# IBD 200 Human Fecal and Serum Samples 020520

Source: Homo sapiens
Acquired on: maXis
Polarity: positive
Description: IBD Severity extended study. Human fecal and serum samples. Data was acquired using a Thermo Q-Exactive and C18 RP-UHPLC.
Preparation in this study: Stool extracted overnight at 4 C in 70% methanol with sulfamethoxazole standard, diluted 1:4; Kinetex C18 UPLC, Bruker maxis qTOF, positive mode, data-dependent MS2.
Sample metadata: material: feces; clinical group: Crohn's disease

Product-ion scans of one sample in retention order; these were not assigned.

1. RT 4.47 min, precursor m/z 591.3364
BEGIN PEAKS
{343.1659, 5}
{344.1723, 10}
{345.1805, 44}
{346.1850, 5}
{470.2652, 100}
{471.2684, 12}
END PEAKS

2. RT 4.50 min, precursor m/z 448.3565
BEGIN PEAKS
{128.0700, 35}
{161.1321, 4}
{255.2108, 4}
{273.2194, 3}
{430.3314, 100}
{431.3333, 31}
{432.3427, 4}
END PEAKS

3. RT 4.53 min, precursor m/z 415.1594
BEGIN PEAKS
{79.0536, 7}
{81.0692, 10}
{84.0808, 13}
{95.0832, 6}
{98.0968, 26}
{99.0980, 9}
{180.1033, 6}
{218.0166, 11}
{232.0981, 16}
{288.1310, 5}
{301.0277, 70}
{302.0327, 8}
{357.0782, 5}
{369.0602, 6}
{398.1166, 100}
{399.1206, 25}
END PEAKS

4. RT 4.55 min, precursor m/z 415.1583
BEGIN PEAKS
{81.0694, 8}
{98.0958, 22}
{232.0966, 11}
{237.0159, 4}
{301.0291, 95}
{302.0324, 11}
{315.1077, 4}
{398.1184, 100}
{399.1214, 22}
END PEAKS

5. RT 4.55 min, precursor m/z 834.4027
BEGIN PEAKS
{180.1012, 100}
{181.1043, 14}
{305.1856, 21}
{530.1970, 19}
{531.1972, 10}
{532.1985, 5}
END PEAKS

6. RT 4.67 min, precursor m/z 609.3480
BEGIN PEAKS
{151.0476, 7}
{180.1021, 100}
{181.1047, 14}
{253.1068, 6}
{301.1542, 9}
{303.1711, 32}
{317.1510, 11}
{319.1660, 7}
{607.3204, 6}
END PEAKS

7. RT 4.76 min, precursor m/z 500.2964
BEGIN PEAKS
{173.1426, 6}
{180.1015, 10}
{235.1255, 5}
{345.1458, 11}
{345.1809, 6}
{380.2880, 7}
{380.3332, 100}
{381.3351, 45}
END PEAKS

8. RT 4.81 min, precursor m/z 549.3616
BEGIN PEAKS
{257.1640, 3}
{299.1753, 45}
{300.1826, 100}
{301.1891, 61}
{302.1949, 8}
{424.2599, 53}
{425.2650, 22}
{426.2739, 38}
{427.2821, 8}
END PEAKS

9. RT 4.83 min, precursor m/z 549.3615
BEGIN PEAKS
{299.1755, 49}
{300.1832, 100}
{301.1878, 32}
{302.1909, 3}
{424.2597, 27}
{425.2657, 19}
{426.2742, 19}
{427.2793, 4}
END PEAKS

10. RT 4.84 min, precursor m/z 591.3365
BEGIN PEAKS
{126.0899, 3}
{297.1183, 3}
{299.1404, 34}
{300.1422, 5}
{301.1464, 5}
{344.1674, 8}
{370.1309, 3}
{406.2139, 4}
{448.2164, 6}
{464.2220, 10}
{465.2271, 11}
{466.2331, 100}
{467.2349, 24}
{468.2430, 6}
{469.2425, 3}
{470.2580, 4}
{518.2577, 3}
{589.2967, 5}
END PEAKS

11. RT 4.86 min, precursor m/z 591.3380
BEGIN PEAKS
{126.0975, 4}
{168.1028, 4}
{180.1000, 4}
{289.1493, 5}
{299.1385, 50}
{300.1420, 9}
{301.1512, 4}
{303.1785, 4}
{331.1666, 4}
{334.1756, 4}
{454.6926, 4}
{465.2322, 8}
{466.2331, 100}
{467.2366, 31}
{468.2314, 8}
{549.2565, 4}
END PEAKS

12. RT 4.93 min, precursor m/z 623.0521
BEGIN PEAKS
{269.9371, 4}
{289.9424, 5}
{311.9477, 4}
{331.9551, 9}
{351.9604, 7}
{353.9550, 4}
{393.9690, 19}
{413.9774, 8}
{415.9770, 8}
{455.9866, 17}
{457.9812, 4}
{475.9943, 18}
{477.9894, 33}
{478.9837, 5}
{540.0062, 100}
{541.0103, 10}
{558.0187, 30}
END PEAKS

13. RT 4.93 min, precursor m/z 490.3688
BEGIN PEAKS
{100.0787, 8}
{119.0836, 10}
{122.0662, 8}
{135.0813, 8}
{161.1320, 14}
{178.1237, 9}
{255.2084, 24}
{256.2170, 17}
{273.2212, 88}
{274.2212, 10}
{383.2968, 43}
{384.2970, 15}
{412.3200, 46}
{430.3308, 100}
{431.3358, 46}
{432.3322, 8}
{472.3419, 18}
{473.3428, 11}
END PEAKS

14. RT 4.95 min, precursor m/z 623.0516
BEGIN PEAKS
{289.9440, 6}
{331.9554, 9}
{351.9593, 8}
{393.9705, 16}
{413.9769, 11}
{415.9724, 12}
{455.9859, 15}
{457.9820, 6}
{475.9934, 20}
{477.9897, 34}
{478.9936, 6}
{540.0063, 100}
{541.0093, 10}
{558.0165, 27}
{559.0193, 5}
END PEAKS

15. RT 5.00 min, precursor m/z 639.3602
BEGIN PEAKS
{108.0816, 5}
{168.0645, 4}
{180.1014, 100}
{181.1057, 13}
{295.1484, 6}
{305.1883, 14}
{331.1632, 4}
{347.1590, 44}
{348.1587, 9}
{469.2365, 4}
{470.2679, 8}
{471.2691, 5}
{602.0402, 5}
END PEAKS

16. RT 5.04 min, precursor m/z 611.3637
BEGIN PEAKS
{123.0442, 7}
{126.0930, 7}
{144.9835, 5}
{150.0902, 39}
{151.0987, 7}
{166.0865, 15}
{168.1008, 100}
{169.1054, 8}
{180.1026, 17}
{233.1650, 11}
{267.1150, 5}
{273.1585, 5}
{275.1749, 42}
{291.1729, 5}
{293.1876, 51}
{294.1877, 14}
{301.1524, 6}
{609.3362, 6}
END PEAKS

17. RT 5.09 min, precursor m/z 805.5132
BEGIN PEAKS
{148.1105, 13}
{165.1388, 4}
{180.1021, 53}
{181.1070, 12}
{209.1268, 35}
{210.1298, 5}
{211.1324, 3}
{293.1890, 5}
{305.1852, 49}
{306.1907, 14}
{388.2241, 8}
{501.3083, 36}
{502.3095, 15}
{513.3074, 100}
{514.3080, 29}
{515.3137, 7}
{671.2908, 4}
{705.9961, 4}
END PEAKS

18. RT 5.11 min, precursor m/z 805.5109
BEGIN PEAKS
{148.1102, 30}
{165.1390, 7}
{180.1015, 78}
{181.0816, 9}
{181.1060, 9}
{209.1293, 45}
{293.1910, 7}
{305.1844, 67}
{306.1878, 30}
{307.1912, 7}
{388.2231, 16}
{389.2295, 7}
{473.0440, 6}
{501.3030, 29}
{502.3011, 6}
{513.3071, 100}
{514.3105, 31}
{515.3141, 9}
END PEAKS

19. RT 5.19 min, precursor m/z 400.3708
BEGIN PEAKS
{84.9606, 13}
{398.3419, 100}
END PEAKS

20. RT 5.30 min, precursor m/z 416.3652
BEGIN PEAKS
{70.0645, 12}
{95.0849, 17}
{124.1115, 15}
{126.1289, 10}
{131.0892, 12}
{135.1184, 11}
{139.0099, 17}
{147.1164, 20}
{159.1154, 16}
{161.1307, 100}
{174.1353, 12}
{213.1675, 12}
{255.2114, 66}
{256.2127, 26}
{273.2203, 67}
{274.2240, 14}
{398.3419, 76}
{399.3416, 11}
END PEAKS

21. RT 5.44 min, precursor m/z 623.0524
BEGIN PEAKS
{289.9430, 6}
{331.9536, 6}
{351.9610, 7}
{371.9713, 4}
{373.9657, 6}
{393.9709, 18}
{413.9768, 8}
{415.9710, 14}
{455.9867, 19}
{457.9853, 5}
{475.9947, 21}
{477.9890, 36}
{478.9873, 5}
{540.0051, 100}
{541.0112, 9}
{558.0173, 28}
END PEAKS

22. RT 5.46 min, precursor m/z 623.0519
BEGIN PEAKS
{289.9431, 7}
{331.9526, 6}
{351.9590, 6}
{393.9713, 22}
{413.9789, 8}
{415.9742, 11}
{455.9862, 18}
{457.9828, 5}
{475.9938, 19}
{477.9901, 40}
{478.9852, 5}
{540.0065, 100}
{541.0110, 13}
{558.0159, 33}
{559.0214, 6}
END PEAKS

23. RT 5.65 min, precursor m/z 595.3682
BEGIN PEAKS
{82.9437, 5}
{103.0133, 4}
{124.0752, 5}
{180.1016, 100}
{181.1050, 16}
{182.1132, 4}
{267.1201, 4}
{303.1703, 23}
{304.1683, 13}
{305.1811, 6}
{345.1785, 7}
{368.4511, 7}
{373.1419, 4}
{470.2631, 9}
END PEAKS

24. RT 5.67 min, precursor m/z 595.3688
BEGIN PEAKS
{124.0747, 4}
{180.1012, 100}
{181.1051, 14}
{303.1692, 18}
{304.1710, 3}
{305.1877, 4}
END PEAKS

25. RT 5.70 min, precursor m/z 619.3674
BEGIN PEAKS
{148.0727, 10}
{202.0840, 54}
{203.0864, 7}
{290.9283, 5}
{315.1677, 100}
{316.1698, 22}
{327.1652, 25}
{331.9558, 5}
{393.9711, 14}
{413.9748, 13}
{415.9688, 12}
{455.9861, 14}
{457.9823, 7}
{475.9964, 17}
{477.9883, 37}
{540.0070, 95}
{541.0068, 8}
{558.0183, 29}
END PEAKS

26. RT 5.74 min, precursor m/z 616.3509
BEGIN PEAKS
{148.0707, 18}
{197.0768, 6}
{202.0835, 71}
{289.9418, 4}
{313.1548, 9}
{315.1679, 100}
{316.1694, 13}
{327.1670, 30}
{331.9626, 6}
{353.9532, 6}
{354.9363, 6}
{393.9673, 9}
{413.9703, 4}
{415.9744, 5}
{475.9904, 10}
{477.9885, 12}
{540.0095, 45}
{558.0195, 9}
END PEAKS

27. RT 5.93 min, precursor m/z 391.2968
BEGIN PEAKS
{105.0694, 19}
{107.0846, 23}
{119.0850, 37}
{133.0997, 17}
{145.1008, 100}
{147.1160, 40}
{149.1319, 34}
{159.1164, 27}
{173.1335, 23}
{185.1323, 20}
{187.1484, 24}
{199.1471, 36}
{201.1633, 22}
{213.1631, 32}
{215.1799, 36}
{227.1804, 25}
{309.2564, 85}
{355.2632, 45}
END PEAKS

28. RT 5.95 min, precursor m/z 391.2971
BEGIN PEAKS
{105.0696, 28}
{107.0841, 39}
{109.1020, 17}
{119.0850, 21}
{133.1008, 22}
{145.0998, 86}
{146.1033, 18}
{147.1153, 23}
{149.1327, 21}
{159.1154, 25}
{161.1320, 28}
{199.1471, 36}
{201.1650, 27}
{213.1630, 34}
{215.1788, 35}
{309.2561, 100}
{310.2606, 21}
{355.2620, 31}
END PEAKS

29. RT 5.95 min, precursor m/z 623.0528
BEGIN PEAKS
{289.9420, 6}
{331.9531, 6}
{351.9592, 8}
{373.9644, 6}
{393.9667, 15}
{413.9768, 15}
{415.9761, 11}
{455.9855, 21}
{457.9830, 6}
{475.9915, 17}
{477.9896, 32}
{478.9911, 5}
{540.0052, 100}
{541.0093, 10}
{558.0148, 31}
END PEAKS

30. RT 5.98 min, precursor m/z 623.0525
BEGIN PEAKS
{289.9441, 5}
{291.9352, 4}
{331.9539, 10}
{333.9535, 4}
{351.9579, 6}
{353.9567, 6}
{393.9677, 15}
{413.9801, 14}
{415.9739, 15}
{455.9888, 17}
{457.9865, 7}
{475.9933, 23}
{477.9883, 38}
{478.9872, 6}
{540.0063, 100}
{541.0120, 13}
{558.0162, 30}
END PEAKS

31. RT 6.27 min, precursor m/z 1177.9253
BEGIN PEAKS
{339.2694, 6}
{357.2788, 91}
{358.2838, 22}
{359.2881, 7}
{375.2890, 55}
{376.2926, 14}
{393.3021, 5}
{394.2960, 3}
{767.5782, 19}
{768.6000, 7}
{769.5914, 4}
{785.5947, 100}
{786.5981, 56}
{787.5962, 16}
END PEAKS

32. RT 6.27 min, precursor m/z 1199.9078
BEGIN PEAKS
{415.2808, 78}
{416.2855, 17}
{417.2844, 6}
{433.2904, 3}
{807.5754, 100}
{808.5760, 46}
{809.5798, 11}
END PEAKS

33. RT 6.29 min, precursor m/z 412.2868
BEGIN PEAKS
{119.0863, 12}
{135.1190, 9}
{149.1322, 9}
{159.1199, 15}
{167.1062, 9}
{175.1489, 8}
{181.0824, 9}
{194.0916, 16}
{195.1352, 10}
{203.1859, 11}
{215.1745, 14}
{237.1144, 8}
{357.2781, 100}
{358.2836, 14}
{395.2202, 9}
{397.3120, 31}
END PEAKS

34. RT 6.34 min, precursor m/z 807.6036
BEGIN PEAKS
{223.0928, 5}
{413.2658, 16}
{414.2721, 9}
{415.2808, 100}
{416.2879, 22}
{435.3074, 6}
{573.2408, 5}
END PEAKS

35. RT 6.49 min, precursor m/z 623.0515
BEGIN PEAKS
{289.9418, 5}
{331.9519, 12}
{351.9600, 8}
{353.9604, 5}
{393.9681, 22}
{413.9771, 17}
{415.9712, 14}
{455.9880, 15}
{457.9861, 5}
{475.9947, 20}
{477.9899, 37}
{478.9902, 5}
{540.0057, 100}
{541.0103, 11}
{558.0171, 32}
{559.0176, 4}
END PEAKS

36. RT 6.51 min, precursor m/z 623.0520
BEGIN PEAKS
{291.9397, 4}
{331.9526, 10}
{351.9569, 8}
{353.9527, 5}
{373.9639, 4}
{393.9705, 18}
{413.9763, 10}
{415.9724, 16}
{455.9888, 19}
{457.9845, 5}
{475.9947, 17}
{477.0034, 4}
{477.9906, 37}
{540.0067, 100}
{541.0099, 13}
{558.0188, 30}
{559.0223, 4}
END PEAKS

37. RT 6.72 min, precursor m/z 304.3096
BEGIN PEAKS
{56.9652, 4}
{77.0366, 4}
{80.9474, 6}
{81.0681, 6}
{83.0610, 5}
{84.9602, 5}
{91.0537, 100}
{92.0577, 16}
{105.0690, 4}
{107.0842, 5}
{109.0621, 7}
{139.0059, 7}
{207.0879, 5}
{212.2379, 31}
{213.2381, 5}
END PEAKS

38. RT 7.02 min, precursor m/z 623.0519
BEGIN PEAKS
{125.9903, 5}
{269.9406, 5}
{290.9292, 4}
{331.9516, 9}
{352.9463, 4}
{353.9563, 4}
{393.9703, 21}
{395.9650, 4}
{413.9776, 7}
{415.9737, 10}
{455.9872, 16}
{457.9844, 6}
{475.9930, 19}
{477.9880, 37}
{478.9899, 5}
{540.0067, 100}
{541.0079, 11}
{558.0156, 24}
END PEAKS

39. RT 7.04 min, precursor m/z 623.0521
BEGIN PEAKS
{289.9424, 5}
{291.9386, 5}
{331.9493, 6}
{351.9588, 8}
{353.9519, 5}
{393.9714, 17}
{395.9662, 5}
{413.9754, 8}
{415.9767, 10}
{455.9861, 12}
{457.9813, 6}
{475.9940, 19}
{477.9907, 35}
{478.9850, 4}
{540.0061, 100}
{541.0098, 12}
{558.0168, 31}
END PEAKS

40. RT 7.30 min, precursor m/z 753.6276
BEGIN PEAKS
{135.1161, 6}
{149.1325, 8}
{163.1504, 9}
{169.1212, 5}
{177.1637, 4}
{191.1773, 4}
{195.1356, 6}
{217.1965, 4}
{235.1681, 4}
{245.2281, 4}
{249.1846, 7}
{263.1996, 5}
{323.2741, 13}
{341.2818, 17}
{342.2908, 5}
{359.2935, 100}
{360.2999, 31}
{361.2960, 4}
END PEAKS

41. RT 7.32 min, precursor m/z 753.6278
BEGIN PEAKS
{135.1151, 4}
{149.1321, 7}
{177.1613, 4}
{181.1217, 4}
{195.1351, 4}
{205.1921, 4}
{209.1568, 9}
{221.1528, 4}
{231.2107, 4}
{245.2253, 6}
{249.1842, 6}
{263.1995, 4}
{323.2736, 13}
{324.2741, 4}
{341.2859, 16}
{359.2939, 100}
{360.2996, 30}
{361.2988, 4}
END PEAKS

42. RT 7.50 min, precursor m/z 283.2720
BEGIN PEAKS
{67.0545, 39}
{69.0694, 87}
{71.0845, 17}
{79.0540, 62}
{81.0698, 63}
{83.0489, 20}
{83.0850, 67}
{91.0539, 23}
{93.0693, 100}
{95.0851, 80}
{97.0644, 51}
{97.1002, 44}
{107.0847, 78}
{109.1009, 29}
{111.0803, 35}
{121.1014, 51}
{125.0954, 17}
{135.1183, 27}
END PEAKS

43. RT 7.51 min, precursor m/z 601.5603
BEGIN PEAKS
{111.0803, 11}
{111.1161, 13}
{135.1181, 13}
{139.1115, 12}
{149.1316, 16}
{153.1281, 19}
{163.1487, 13}
{177.1642, 14}
{181.1570, 13}
{185.1514, 12}
{195.1749, 13}
{209.1904, 11}
{247.2422, 54}
{248.2452, 18}
{265.2521, 90}
{266.2544, 21}
{283.2631, 100}
{284.2664, 21}
END PEAKS

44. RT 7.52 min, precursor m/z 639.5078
BEGIN PEAKS
{123.0398, 4}
{321.2097, 32}
{339.1369, 4}
{339.2211, 100}
{340.2227, 16}
{345.2358, 16}
{357.2308, 93}
{358.2332, 19}
{375.2412, 16}
{376.2475, 7}
END PEAKS

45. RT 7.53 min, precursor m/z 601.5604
BEGIN PEAKS
{83.0857, 12}
{109.1008, 16}
{135.1159, 19}
{139.1114, 20}
{149.1318, 28}
{153.1263, 20}
{163.1478, 35}
{171.1380, 17}
{177.1637, 14}
{181.1579, 19}
{195.1750, 20}
{209.1892, 13}
{213.1838, 14}
{247.2416, 77}
{265.2517, 100}
{266.2549, 25}
{283.2629, 97}
{284.2665, 18}
END PEAKS

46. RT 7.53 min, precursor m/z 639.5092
BEGIN PEAKS
{97.0632, 6}
{115.0984, 5}
{123.0408, 7}
{209.0753, 5}
{223.0990, 6}
{237.1164, 5}
{251.1317, 5}
{321.2097, 41}
{322.2139, 11}
{339.2197, 100}
{340.2246, 31}
{341.1729, 5}
{341.2276, 6}
{345.2328, 20}
{357.2289, 89}
{358.2289, 9}
{359.2376, 6}
{375.2445, 20}
END PEAKS

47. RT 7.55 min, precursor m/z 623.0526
BEGIN PEAKS
{289.9403, 10}
{323.2561, 11}
{331.9540, 7}
{351.9575, 9}
{353.9575, 7}
{393.9691, 16}
{413.9778, 11}
{415.9721, 9}
{455.9883, 14}
{457.9782, 4}
{475.9926, 15}
{477.9902, 34}
{478.9882, 5}
{540.0051, 100}
{541.0084, 13}
{558.0176, 35}
{559.0182, 5}
END PEAKS

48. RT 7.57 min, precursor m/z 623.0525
BEGIN PEAKS
{125.9899, 4}
{269.9370, 6}
{291.9393, 5}
{331.9524, 9}
{333.9527, 4}
{351.9581, 8}
{393.9701, 18}
{413.9815, 9}
{415.9713, 13}
{455.9879, 22}
{457.9804, 7}
{475.9904, 15}
{477.9904, 35}
{478.9906, 4}
{540.0057, 100}
{541.0099, 12}
{558.0181, 28}
END PEAKS

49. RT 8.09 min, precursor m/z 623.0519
BEGIN PEAKS
{289.9438, 5}
{329.9556, 7}
{331.9582, 10}
{351.9599, 7}
{353.9543, 6}
{393.9701, 19}
{395.9642, 5}
{413.9757, 16}
{415.9730, 17}
{455.9867, 25}
{475.9955, 24}
{477.9902, 47}
{478.9952, 4}
{540.0078, 100}
{541.0078, 13}
{558.0145, 30}
{559.0203, 9}
END PEAKS

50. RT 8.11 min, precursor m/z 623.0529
BEGIN PEAKS
{289.9462, 5}
{290.9308, 4}
{331.9563, 6}
{351.9615, 10}
{393.9697, 13}
{413.9743, 17}
{415.9687, 12}
{455.9881, 16}
{457.9859, 7}
{475.9946, 21}
{477.9896, 43}
{478.9923, 5}
{540.0071, 100}
{541.0111, 14}
{558.0173, 35}
END PEAKS

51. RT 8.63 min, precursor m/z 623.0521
BEGIN PEAKS
{269.9369, 5}
{290.9297, 4}
{329.9589, 5}
{331.9530, 9}
{333.9550, 4}
{351.9583, 5}
{353.9511, 5}
{393.9734, 26}
{413.9771, 11}
{415.9682, 10}
{455.9887, 11}
{457.9847, 5}
{475.9940, 19}
{477.9883, 29}
{495.9971, 4}
{540.0054, 100}
{541.0099, 13}
{558.0163, 30}
END PEAKS

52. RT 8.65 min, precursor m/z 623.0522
BEGIN PEAKS
{125.9906, 8}
{289.9438, 5}
{331.9563, 9}
{351.9567, 7}
{353.9549, 7}
{393.9722, 17}
{413.9764, 7}
{415.9753, 13}
{455.9898, 15}
{457.9862, 7}
{475.9950, 22}
{477.9888, 41}
{540.0070, 100}
{541.0123, 18}
{558.0174, 28}
END PEAKS

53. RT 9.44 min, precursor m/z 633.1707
BEGIN PEAKS
{123.0387, 77}
{137.0574, 36}
{158.9651, 94}
{197.0775, 58}
{207.0995, 40}
{209.0773, 38}
{216.9193, 63}
{226.9506, 100}
{237.1086, 55}
{295.1140, 38}
{333.1780, 36}
{362.9295, 49}
{381.1934, 42}
{569.2595, 35}
{631.4918, 51}
END PEAKS

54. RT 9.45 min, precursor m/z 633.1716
BEGIN PEAKS
{123.0415, 37}
{137.0585, 37}
{151.0717, 66}
{158.9632, 70}
{163.0737, 82}
{193.0828, 52}
{197.0788, 52}
{211.0956, 41}
{212.0936, 41}
{220.0825, 42}
{225.0574, 43}
{226.9498, 100}
{238.1201, 44}
{244.8441, 57}
{295.8636, 50}
{573.4515, 49}
{631.4884, 42}
END PEAKS

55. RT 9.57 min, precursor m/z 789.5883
BEGIN PEAKS
{123.0417, 84}
{200.9557, 87}
{226.9507, 100}
{295.1500, 41}
{339.1479, 43}
{787.3696, 39}
{787.4832, 39}
END PEAKS

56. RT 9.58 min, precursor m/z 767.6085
BEGIN PEAKS
{135.1164, 13}
{137.0567, 9}
{179.0678, 5}
{209.1073, 6}
{226.9504, 10}
{255.1222, 5}
{267.1251, 6}
{349.1971, 5}
{357.2792, 100}
{358.2851, 26}
{359.2893, 6}
{409.2255, 5}
{431.1991, 5}
{441.1970, 5}
{449.2549, 5}
{563.7424, 4}
{713.5503, 6}
END PEAKS

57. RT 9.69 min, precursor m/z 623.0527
BEGIN PEAKS
{221.1142, 6}
{226.9462, 8}
{270.9807, 6}
{329.9555, 6}
{331.9514, 15}
{351.9603, 7}
{352.9388, 6}
{393.9669, 18}
{395.9680, 7}
{413.9784, 9}
{415.9699, 10}
{416.9528, 9}
{455.9847, 9}
{475.9955, 26}
{477.9887, 42}
{540.0078, 100}
{541.0035, 13}
{558.0178, 32}
END PEAKS

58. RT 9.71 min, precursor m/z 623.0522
BEGIN PEAKS
{90.9762, 6}
{123.0412, 13}
{137.0561, 6}
{289.9438, 10}
{290.9268, 6}
{331.9531, 15}
{351.9602, 9}
{393.9745, 23}
{413.9754, 12}
{415.9738, 16}
{455.9864, 26}
{457.9872, 9}
{475.9896, 17}
{477.9899, 40}
{478.9845, 11}
{540.0059, 100}
{541.0040, 12}
{558.0187, 45}
END PEAKS

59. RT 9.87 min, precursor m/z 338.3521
BEGIN PEAKS
{69.0701, 75}
{79.0534, 25}
{81.0696, 39}
{83.0856, 100}
{86.0595, 28}
{93.0699, 61}
{95.0854, 49}
{97.0648, 39}
{97.1003, 62}
{100.0753, 44}
{107.0850, 50}
{109.1008, 29}
{111.1157, 27}
{114.0916, 30}
{121.1006, 36}
{125.0955, 25}
{135.1166, 42}
{149.1325, 33}
END PEAKS

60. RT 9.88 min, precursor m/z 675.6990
BEGIN PEAKS
{95.0857, 6}
{97.0995, 5}
{111.1168, 4}
{121.1012, 4}
{123.0411, 4}
{125.1330, 4}
{135.1148, 4}
{139.1090, 4}
{184.1691, 6}
{198.1874, 4}
{200.9499, 6}
{226.2180, 6}
{303.3056, 12}
{321.3146, 17}
{322.3173, 5}
{338.3416, 100}
{339.3440, 25}
{340.3548, 4}
END PEAKS
